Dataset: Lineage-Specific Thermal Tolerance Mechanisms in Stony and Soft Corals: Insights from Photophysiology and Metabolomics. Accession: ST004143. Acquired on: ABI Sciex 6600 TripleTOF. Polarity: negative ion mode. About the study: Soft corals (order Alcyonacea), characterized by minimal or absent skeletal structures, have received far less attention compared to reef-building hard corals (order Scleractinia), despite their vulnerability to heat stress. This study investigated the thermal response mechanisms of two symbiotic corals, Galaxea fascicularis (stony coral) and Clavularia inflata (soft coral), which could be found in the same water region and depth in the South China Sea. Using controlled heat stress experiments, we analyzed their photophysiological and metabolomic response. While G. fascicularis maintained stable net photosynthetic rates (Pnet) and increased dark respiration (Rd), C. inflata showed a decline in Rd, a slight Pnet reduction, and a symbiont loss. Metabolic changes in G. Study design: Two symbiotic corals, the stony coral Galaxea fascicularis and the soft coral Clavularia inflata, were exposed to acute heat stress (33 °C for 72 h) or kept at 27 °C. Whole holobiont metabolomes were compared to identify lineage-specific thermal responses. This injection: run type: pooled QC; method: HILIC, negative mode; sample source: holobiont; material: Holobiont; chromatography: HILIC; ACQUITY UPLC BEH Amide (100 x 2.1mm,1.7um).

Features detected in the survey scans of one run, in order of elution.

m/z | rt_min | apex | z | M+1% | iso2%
313.180 | 1.37 | 3.1e3 | - | - | -
496.155 | 1.37 | 2.8e3 | - | - | -
158.120 | 1.37 | 2.5e3 | - | - | -
341.086 | 1.38 | 2.2e4 | 1 | 15 | -
810.571 | 1.38 | 1.3e4 | - | - | -
991.583 | 1.38 | 1.1e4 | 1 | 54 | -
309.205 | 1.38 | 9.6e3 | - | - | -
863.480 | 1.38 | 6.7e3 | 1 | 48 | -
812.556 | 1.38 | 5.4e3 | - | - | -
272.128 | 1.38 | 5.0e3 | - | - | -
184.061 | 1.38 | 3.2e3 | - | - | -
352.220 | 1.38 | 3.0e3 | - | - | -
222.041 | 1.38 | 2.3e3 | - | - | -
813.546 | 1.40 | 3.8e4 | 1 | 46 | 14
786.527 | 1.40 | 3.4e4 | 1 | 52 | 49
279.073 | 1.40 | 1.8e4 | - | - | -
383.206 | 1.40 | 1.8e4 | 1 | 24 | -
392.209 | 1.40 | 6.6e3 | - | - | -
796.554 | 1.40 | 6.4e3 | 1 | 59 | -
397.185 | 1.40 | 6.3e3 | - | - | -
903.549 | 1.40 | 6.0e3 | 1 | 58 | -
350.205 | 1.40 | 4.1e3 | - | - | -
188.028 | 1.40 | 2.9e3 | - | - | -
419.165 | 1.41 | 3.4e4 | 1 | 24 | -
268.081 | 1.41 | 1.9e4 | - | - | -
166.050 | 1.41 | 1.4e4 | - | - | -
297.082 | 1.41 | 7.0e3 | - | - | -
253.050 | 1.41 | 6.7e3 | - | - | -
992.562 | 1.41 | 5.4e3 | - | - | -
857.594 | 1.41 | 4.4e3 | - | - | -
223.097 | 1.41 | 4.0e3 | - | - | -
186.113 | 1.41 | 3.1e3 | - | - | -
282.066 | 1.41 | 2.9e3 | - | - | -
405.134 | 1.42 | 3.9e4 | - | - | -
736.535 | 1.42 | 3.8e4 | 1 | 50 | 14
866.561 | 1.42 | 1.6e4 | 1 | 55 | -
237.112 | 1.42 | 1.0e4 | - | - | -
99.008 | 1.42 | 8.9e3 | - | - | -
857.584 | 1.42 | 5.5e3 | - | - | -
725.209 | 1.42 | 5.4e3 | 1 | 59 | -
413.159 | 1.42 | 3.6e3 | - | - | -
496.253 | 1.42 | 3.2e3 | - | - | -
233.041 | 1.43 | 1.8e4 | - | - | -
349.088 | 1.43 | 1.7e4 | - | - | -
255.046 | 1.43 | 8.8e3 | - | - | -
283.155 | 1.43 | 6.0e3 | - | - | -
329.174 | 1.43 | 5.8e3 | - | - | -
360.104 | 1.43 | 4.2e3 | - | - | -
369.088 | 1.43 | 2.9e3 | - | - | -
155.071 | 1.43 | 2.8e3 | - | - | -
121.029 | 1.43 | 2.6e3 | - | - | -
388.089 | 1.43 | 2.6e3 | - | - | -
203.077 | 1.43 | 2.5e3 | - | - | -
116.654 | 1.43 | 2.3e3 | - | - | -
322.069 | 1.44 | 2.5e4 | 1 | 23 | 33
799.530 | 1.44 | 2.0e4 | 1 | 51 | 17
772.511 | 1.44 | 1.9e4 | 1 | 64 | 52
228.050 | 1.44 | 7.6e3 | - | - | -
563.320 | 1.44 | 6.3e3 | - | - | -
686.241 | 1.44 | 5.9e3 | - | - | -
784.511 | 1.44 | 5.4e3 | - | - | -
435.130 | 1.44 | 5.0e3 | - | - | -
599.297 | 1.44 | 4.2e3 | - | - | -
262.070 | 1.44 | 4.1e3 | - | - | -
540.147 | 1.44 | 3.2e3 | - | - | -
1049.565 | 1.45 | 2.0e4 | 1 | 61 | 32
681.347 | 1.45 | 1.3e4 | 1 | 44 | -
840.545 | 1.45 | 1.1e4 | 1 | 54 | -
395.241 | 1.45 | 1.1e4 | - | - | -
375.216 | 1.45 | 9.0e3 | - | - | -
395.169 | 1.45 | 5.6e3 | - | - | -
438.127 | 1.45 | 4.9e3 | - | - | -
633.342 | 1.45 | 4.4e3 | - | - | -
1047.553 | 1.45 | 4.1e3 | - | - | -
1019.562 | 1.45 | 4.0e3 | - | - | -
858.595 | 1.45 | 3.1e3 | - | - | -
539.152 | 1.45 | 3.1e3 | - | - | -
940.615 | 1.45 | 3.0e3 | - | - | -
1027.584 | 1.45 | 2.6e3 | - | - | -
1075.581 | 1.46 | 3.3e4 | 1 | 60 | 28
567.344 | 1.46 | 1.1e4 | - | - | -
1073.566 | 1.46 | 8.3e3 | 1 | 75 | -
911.596 | 1.46 | 5.0e3 | - | - | -
928.669 | 1.46 | 4.7e3 | - | - | -
350.093 | 1.46 | 3.6e3 | - | - | -
453.136 | 1.46 | 3.6e3 | - | - | -
826.533 | 1.46 | 3.6e3 | - | - | -
657.243 | 1.46 | 3.0e3 | - | - | -
655.332 | 1.47 | 1.5e4 | 1 | 30 | -
609.346 | 1.47 | 1.5e4 | 1 | 36 | -
336.039 | 1.47 | 4.4e3 | - | - | -
667.330 | 1.47 | 3.2e3 | - | - | -
390.103 | 1.49 | 3.0e4 | 1 | 34 | -
175.020 | 1.49 | 8.0e3 | - | - | -
603.299 | 1.49 | 6.9e3 | - | - | -
173.008 | 1.49 | 4.8e3 | - | - | -
171.027 | 1.49 | 4.2e3 | - | - | -
352.083 | 1.49 | 3.2e3 | - | - | -
232.046 | 1.50 | 1.9e4 | - | - | -
142.014 | 1.50 | 1.5e4 | - | - | -
